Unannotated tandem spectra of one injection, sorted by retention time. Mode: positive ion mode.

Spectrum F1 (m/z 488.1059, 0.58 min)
165.0551	100
182.0811	64
136.0754	63
123.0429	20
147.0437	17
137.0793	11
166.0587	9
119.0494	8
91.0565	7
184.0930	7
121.0637	6
124.0492	5
183.0858	5
129.1012	5
120.0568	5
167.0592	4
137.1029	4
255.1302	4
324.2313	4
95.0517	4
136.1129	3
180.1197	3
168.0448	3
157.9737	3

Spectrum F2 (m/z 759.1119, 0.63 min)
622.0276	100
121.0644	32
623.0312	20
138.0907	17
122.0680	5
540.0001	3
139.0931	3

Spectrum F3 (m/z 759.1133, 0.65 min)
622.0274	100
121.0642	34
623.0302	15
138.0900	11
182.0813	5
540.0072	5
624.0383	4

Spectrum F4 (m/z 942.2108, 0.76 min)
613.1580	100
484.1161	76
355.0744	51
614.1643	30
538.1228	20
615.1543	18
409.0837	17
231.0438	17
500.0447	16
611.0854	16
306.0467	15
485.1129	14
595.1462	12
356.0737	11
486.1129	11
330.0581	10
501.0457	10
357.0696	9
539.1305	9
177.0313	8
386.0143	8
288.0358	7
355.1647	6
209.0098	6
330.0944	6
142.0890	6
112.0463	5
410.0878	5
145.0558	5
235.0188	5
308.0901	5
540.1285	5
596.1480	5
612.1002	5
199.0720	5
705.1781	4

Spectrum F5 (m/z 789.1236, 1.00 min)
622.0277	100
151.0749	93
168.1021	21
623.0327	15
152.0771	6
169.1060	4
540.0025	4

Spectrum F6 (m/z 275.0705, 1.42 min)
112.0504	100
97.0278	12
95.0241	11
113.0531	6

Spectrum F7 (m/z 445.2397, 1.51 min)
186.0879	100
147.0767	79
152.0581	65
130.0485	61
169.0605	51
260.1568	45
197.1250	36
152.0326	32
141.0650	31
183.0797	24
254.1553	24
200.1051	23
212.0912	19
214.1566	18
84.0476	18
130.0969	17
299.1721	17
135.0279	14
133.0519	14
129.1001	14
147.1062	14
196.1467	14
215.1401	14
226.1230	13
339.1510	13
285.1584	12
261.1624	12
165.9517	12
195.0094	12
330.6910	12
140.0827	11
187.0830	11
209.1282	11
309.1809	11
129.0681	11
244.1666	11

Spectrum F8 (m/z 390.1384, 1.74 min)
163.0383	100
145.0273	14
164.0406	12
135.0440	8
305.1640	4
120.0804	4
139.0374	4
259.1527	4
244.1441	3
376.1931	3
219.1499	3

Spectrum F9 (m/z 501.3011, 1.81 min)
215.1380	100
501.3018	49
287.1720	34
216.1423	23
316.1864	16
84.0792	16
129.1018	16
238.1193	14
186.1252	13
169.1368	12
483.2918	12
169.0948	12
269.1673	12
159.0718	11
101.1124	11
298.1740	10
167.1167	10
243.1749	10
260.1989	10
185.1281	10
195.1127	9
355.1982	9
243.1362	8
165.1050	8
356.2493	8
181.0981	8
243.1162	8
95.0595	7
102.1005	7
184.1070	7
234.1390	7
322.1810	7
311.1667	7
484.2847	7
169.0423	7
130.0554	7

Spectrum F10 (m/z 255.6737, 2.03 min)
110.0710	100
156.0757	39
84.0812	28
95.0617	6
82.0542	6
197.1674	5
233.1454	5
86.0944	5
111.0726	4
178.1328	4
157.0790	4
251.1491	4
96.9435	3
91.0566	3
76.9505	3
129.1123	3
251.2359	3

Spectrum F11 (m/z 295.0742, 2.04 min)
152.0571	100
112.0503	84
135.0294	29
97.0281	15
110.0351	10
95.0227	9
153.0440	9
113.0524	7
153.0561	7
94.0412	5
136.0357	4
109.0625	3

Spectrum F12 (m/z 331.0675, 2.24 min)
152.0565	100
136.0612	59
135.0295	23
153.0440	10
153.0595	9
129.1057	8
110.0343	8
137.0611	7
181.1057	5
111.0839	5
123.0723	5
116.0762	5
273.1794	4
136.0930	4
119.0364	4
85.0824	4
195.1234	4
221.1338	4
282.1580	3
118.0878	3
136.0374	3
145.0732	3
119.0556	3
138.1269	3
169.0940	3
237.1435	3
112.0837	3
138.0613	3
234.1492	3
163.0471	3
175.1248	3
207.0288	3
214.0857	3
263.1771	3
143.0541	3
157.1103	3

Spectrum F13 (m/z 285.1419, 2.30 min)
112.0506	100
136.0616	88
119.0367	14
97.0285	13
95.0240	9
137.0609	8
94.0368	7
113.0528	7
129.1023	6
120.0835	6
116.0690	5
120.0355	4
163.1106	4
112.0752	4
151.0660	3
169.0982	3
91.0549	3
213.0832	3

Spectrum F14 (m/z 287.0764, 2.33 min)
136.0613	100
112.0504	60
95.0244	19
97.0278	18
116.0691	13
119.0348	12
137.0625	9
113.0544	6
178.0656	6
175.1134	6
109.0314	5
130.0917	5
102.0583	5
135.0641	5
115.9563	4
100.0793	4
129.0989	4
118.9039	4
130.0474	4
223.0896	4
140.0804	4
170.9730	4
186.0520	4
216.9815	4
181.0737	4
84.0821	4
112.0858	4
127.0637	4
143.1493	4
166.1388	4
171.1125	4
251.1139	4
98.0606	3
146.1313	3
111.0567	3
204.1636	3

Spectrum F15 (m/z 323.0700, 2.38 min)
136.0619	100
137.0643	15
222.1136	11
160.0770	9
137.0442	8
119.0378	8
134.1068	7
110.9750	7
126.0928	7
165.0525	7
129.1010	7
115.0886	6
58.0240	6
117.9712	6
187.1044	6
84.0420	5
171.1454	5
136.0364	5
112.0458	5
81.0307	5
116.0462	5
262.0977	5
94.9413	5
134.0193	5
135.0318	5
181.1460	5
127.0951	5
149.9659	5
157.0206	5
268.1876	5
130.0667	5
221.0954	5
110.0678	5
158.9976	5
204.0670	5
269.8802	5

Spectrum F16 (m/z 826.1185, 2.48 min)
622.0289	100
188.0713	43
205.0965	21
623.0313	17
189.0740	5
146.0600	3

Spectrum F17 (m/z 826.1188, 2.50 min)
622.0284	100
188.0711	46
205.0975	20
623.0309	14
189.0745	4

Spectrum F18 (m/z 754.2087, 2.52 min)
112.0497	100
213.0356	54
550.1204	35
188.0702	23
622.0318	22
205.0947	15
343.0962	14
227.0620	14
452.2722	13
214.0467	13
244.0866	13
97.0317	12
354.0986	11
95.0227	10
325.0883	10
194.0473	9
451.8045	9
159.0879	9
488.4688	9
130.0917	8
343.9984	8
466.8080	8
364.0717	8
723.1915	8
206.0981	8
503.0904	8
551.1442	8
602.0320	8
197.0530	8
287.0420	7
215.0359	7
492.0657	7
421.0505	7
440.9956	7
146.0616	6
226.0794	6

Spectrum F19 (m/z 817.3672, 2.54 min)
205.0976	100
188.0707	61
206.1003	15
189.0735	8
409.1868	6
146.0592	5

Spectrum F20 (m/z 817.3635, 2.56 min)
205.0970	100
188.0708	52
206.1000	14
189.0750	7
409.1855	7

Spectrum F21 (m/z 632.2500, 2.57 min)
188.0713	100
447.1352	56
261.0564	36
448.1371	35
205.0983	32
279.0664	22
243.0402	20
206.0986	19
189.0711	18
430.0998	16
144.0825	10
449.1322	10
402.1078	10
426.8970	9
159.0930	8
373.1123	8
147.0579	8
240.1323	8
332.0596	8
244.0351	8
255.0512	8
209.0221	8
299.0774	7
182.0839	7
384.7025	7
257.0524	7
385.1122	7
189.0063	7
335.0846	7
427.3572	7
459.1373	7
146.0589	7
167.0320	7
254.1121	7
316.0511	7
129.1128	6

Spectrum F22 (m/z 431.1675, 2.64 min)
227.0774	100
188.0708	38
189.0727	22
146.0586	21
262.0582	20
127.0381	19
211.0535	18
172.1070	18
162.0408	16
182.0938	15
243.0443	15
162.0191	15
157.1303	14
130.0894	14
205.1108	12
116.0698	12
127.0884	12
231.1469	12
261.0533	11
240.9155	11
370.0523	11
110.1262	11
342.3592	11
129.0663	11
308.0790	10
159.0127	10
233.0722	10
261.1040	10
200.1082	9
182.0603	9
190.0738	9
210.0472	9
411.9690	9
132.0882	9
171.0726	9
205.0909	9

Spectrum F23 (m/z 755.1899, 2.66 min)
188.0707	100
205.0977	32
189.0723	16
227.0671	12
245.0763	6
118.0663	5
146.0611	5
439.0733	4
206.1019	3
190.0748	3

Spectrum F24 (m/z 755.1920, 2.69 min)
188.0708	100
205.0975	36
189.0734	14
146.0598	10
227.0652	8
159.0898	6
97.0268	6
206.1002	5
439.0753	4
147.0630	4
144.0791	3

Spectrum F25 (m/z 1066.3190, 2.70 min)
308.0903	100
121.0288	40
205.0940	28
309.0927	27
315.0663	25
454.1473	25
179.0467	24
261.0727	20
111.0441	20
920.2663	18
283.0842	18
451.1369	18
189.0305	18
1066.3209	18
116.0205	17
103.0429	17
290.0711	17
289.0688	16
243.0601	16
241.0451	15
299.0944	15
162.0170	15
267.0893	14
470.1354	14
193.0601	14
444.1065	13
217.0606	13
83.0479	12
245.0595	12
921.2763	12
669.1187	12
418.1260	11
181.0550	11
248.9373	11
500.2635	11
142.0358	11

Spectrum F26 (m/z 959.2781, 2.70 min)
188.0720	100
205.0966	95
227.0675	15
206.1000	15
551.1036	13
245.0751	11
189.0703	11
755.1870	10
439.0697	8
552.0935	7
146.0580	7
325.0443	6
113.0351	6
152.0639	6
846.0796	5
204.9570	5
470.1371	5
573.0649	5
211.0564	5
422.0547	5
854.4982	5
539.1390	5
756.1816	4
205.1450	4
508.0943	4
97.0278	4
421.0872	4
488.5170	4
195.0124	4
469.1144	4
604.6545	4
670.3486	4
207.1047	3
641.3159	3
468.5536	3
534.0035	3

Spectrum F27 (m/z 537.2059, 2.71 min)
188.0705	100
189.0746	18
205.0977	18
146.0587	17
132.0798	6
159.0944	5
144.0815	5
206.0996	4

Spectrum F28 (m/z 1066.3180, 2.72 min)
121.0275	100
308.0900	58
179.0470	26
289.0670	26
283.0811	25
188.0695	21
267.0846	20
122.0332	18
205.0972	16
189.0312	16
265.0699	14
741.2256	14
146.0610	13
454.1440	13
315.0642	13
381.0916	12
277.0747	12
290.0768	11
316.0680	11
444.1055	11
233.0575	11
309.0963	11
169.0456	10
313.0835	10
606.1580	10
139.0379	9
472.1455	9
392.1319	9
445.1597	9
470.1476	9
683.7324	9
194.0528	9
232.0758	9
211.0568	8
227.0846	8
308.1645	8

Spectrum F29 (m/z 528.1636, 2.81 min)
188.0707	100
205.0968	25
146.0604	21
189.0742	18
144.0811	16
118.0637	9
147.0612	7
159.0868	6
190.0673	5
278.0704	5
111.0421	5
132.0801	5
84.0438	4
222.0574	4
397.0652	4
130.0694	4
197.1758	4
136.0759	4
129.1025	4
425.7637	4
139.1595	4
218.9837	4
303.1797	4
373.1801	3
142.0879	3
148.1307	3
214.0247	3
222.0337	3
205.1507	3
254.0074	3

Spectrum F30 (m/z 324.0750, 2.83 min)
194.1034	100
176.0340	17
164.0331	16
129.0150	15
195.1031	14
214.0712	14
258.0655	12
139.0010	11
240.0426	10
170.0446	9
117.0723	8
172.0648	8
136.0387	8
147.0702	7
84.0841	7
124.0484	7
212.0538	7
144.0834	6
85.0787	6
222.0410	6
138.0179	6
179.1018	6
215.9518	6
195.0457	6
218.9777	6
137.1286	6
250.1591	6
188.0769	6
220.1120	6
213.9287	5
210.0033	5
92.0612	5
111.0031	5
149.0494	5
167.0550	5
194.0461	5

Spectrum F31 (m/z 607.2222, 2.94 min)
307.1394	100
445.1708	72
192.0757	36
607.2217	20
255.1447	20
308.1378	17
446.1747	16
447.2010	13
113.0880	12
309.1403	12
144.0714	11
261.1328	11
330.1310	11
447.1658	10
307.2133	9
330.1002	9
175.1158	9
246.7961	9
416.0794	9
164.0439	8
344.1531	8
145.0516	8
116.0722	8
463.2532	8
122.0275	8
289.1270	8
290.1265	8
327.0925	8
133.1070	7
337.9805	7
188.0588	7
306.2200	7
140.0427	7
530.4988	7
597.3525	7
172.0740	7

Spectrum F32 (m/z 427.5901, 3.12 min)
112.0502	100
97.0272	24
113.0584	17
182.9380	13
112.9556	12
201.0081	11
208.0813	10
258.0701	10
362.8546	9
343.2058	8
152.0598	8
195.0206	8
271.0115	8
124.9944	8
151.0367	8
95.0227	7
125.0767	7
209.0219	7
289.9699	7
284.2527	7
323.1953	7
101.0604	7
194.0555	7
408.7747	7
208.1059	7
274.0905	7
178.0634	6
313.0600	6
190.0683	6
224.9496	6
247.9719	6
343.1579	6
226.0773	6
260.1666	6
323.2346	6
158.0913	6

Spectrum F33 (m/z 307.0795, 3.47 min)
152.0560	100
136.0619	98
135.0298	44
153.0397	16
97.0255	14
153.0638	13
110.0361	9
110.0694	8
95.0266	7
98.9823	7
113.0826	7
112.0585	7
112.0836	7
178.0789	7
231.1500	7
119.0389	7
110.0859	7
129.0993	7
284.1254	6
114.1037	6
128.0923	6
254.1678	6
120.0793	6
163.0167	6
250.0911	6
139.0539	6
97.0512	5
130.0917	5
85.0292	5
134.0401	5
159.1134	5
185.0999	5
193.1012	5
203.0571	5
186.1279	5
171.0648	5

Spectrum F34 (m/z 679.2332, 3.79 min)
217.0966	100
144.0802	82
218.1012	24
527.7885	10
137.0768	10
624.3286	8
622.0336	8
147.0501	8
528.2879	8
468.7600	7
202.0800	7
231.0959	7
193.0789	7
129.0991	6
355.1654	6
203.1007	6
200.1013	6
249.1081	6
145.0804	6
215.0380	6
677.3535	6
376.1870	6
335.0624	6
378.0693	6
330.7019	6
557.3037	6
217.1810	5
570.2867	5
147.0768	5
377.1503	5
451.7764	5
191.0426	5
222.0868	5
651.0450	5
86.0960	5
134.0423	5

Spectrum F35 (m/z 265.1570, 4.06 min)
145.0294	100
177.0558	95
117.0341	41
149.0605	23
146.0322	9
178.0583	8
89.0391	6
134.0360	5
163.0389	4
135.0431	3
118.0370	3

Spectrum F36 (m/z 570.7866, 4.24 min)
163.0380	100
129.1015	57
164.0441	35
110.0696	32
120.0820	30
235.1100	26
169.0932	26
302.1373	25
141.1037	25
213.0842	22
271.0654	21
88.1020	20
186.0916	20
136.0790	19
558.2948	19
214.1188	19
110.1017	18
185.1609	18
166.1004	18
205.0952	18
294.1449	17
93.0349	17
186.1659	17
279.1489	17
527.2825	17
101.0716	17
101.1104	16
222.1078	16
246.1812	16
289.0961	16
557.3066	16
129.0664	16
85.0476	16
240.1374	16
271.1080	16
193.0479	15

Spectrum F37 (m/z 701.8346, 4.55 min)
243.0679	100
289.0703	91
129.1025	58
227.1020	53
199.1087	50
153.0194	50
271.0655	46
215.0719	40
136.0756	36
701.8365	32
631.0450	30
195.0253	28
219.1465	24
147.0424	23
121.0297	22
149.0220	21
290.0773	19
244.1634	19
604.2820	18
581.2898	18
505.0475	17
495.0058	17
185.1683	16
633.0536	16
355.2000	16
159.0880	16
556.3220	16
175.1174	15
99.0438	15
506.3511	15
239.1116	15
207.1464	14
473.1087	14
504.3168	14
344.9843	13
640.3602	13

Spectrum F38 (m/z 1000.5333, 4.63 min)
1000.5316	100
283.1454	7
303.0497	7
513.3032	5
764.4058	5
175.1200	5
529.2659	5
764.9079	5
760.9253	4
410.2102	4
311.1401	4
271.0594	4
159.0920	4
293.0996	3
129.1033	3
530.2695	3
382.1324	3
840.8992	3
219.1344	3
514.3121	3
840.7477	3
428.2278	3
761.4159	3
613.3115	3
485.2798	3
318.0618	2
840.4143	2
160.0954	2
371.2049	2
333.1005	2
440.2615	2
965.5150	2
658.3790	2
429.2349	2
764.9664	2
201.1252	2

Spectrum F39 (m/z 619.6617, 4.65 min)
540.0071	100
446.7360	49
183.1487	37
477.9888	32
346.7128	32
447.2359	31
425.2140	31
110.0706	28
558.0122	25
187.1440	23
343.2003	20
393.9707	20
262.1505	17
475.9917	17
211.1445	17
455.9865	17
470.2728	17
583.3575	17
450.2308	15
413.9755	15
133.0614	14
541.0053	13
599.3480	13
201.1240	11
441.7219	11
503.2771	11
347.2159	11
351.9599	10
442.2233	10
447.7370	10
498.7581	10
389.2211	10
326.1712	10
215.1420	10
415.9718	9
360.7146	9

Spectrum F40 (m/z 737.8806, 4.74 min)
230.1136	100
737.8832	30
213.0870	16
217.1343	11
245.1287	10
120.0796	10
129.1015	9
231.1156	8
171.1113	7
609.3271	5
133.0594	5
566.7829	5
199.1099	5
567.2875	4
271.0594	4
664.3429	4
287.1713	4
415.1905	4
186.1234	4
562.2535	3
181.0990	3
493.2474	3
346.1747	3
684.4043	3
457.2758	3
614.3141	3

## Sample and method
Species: Solanum tuberosum
Acquired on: maXis Impact
Treatment: Steamed
Strain: All Red
Method: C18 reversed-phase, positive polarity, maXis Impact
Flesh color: Red
Material: potato tuber
Data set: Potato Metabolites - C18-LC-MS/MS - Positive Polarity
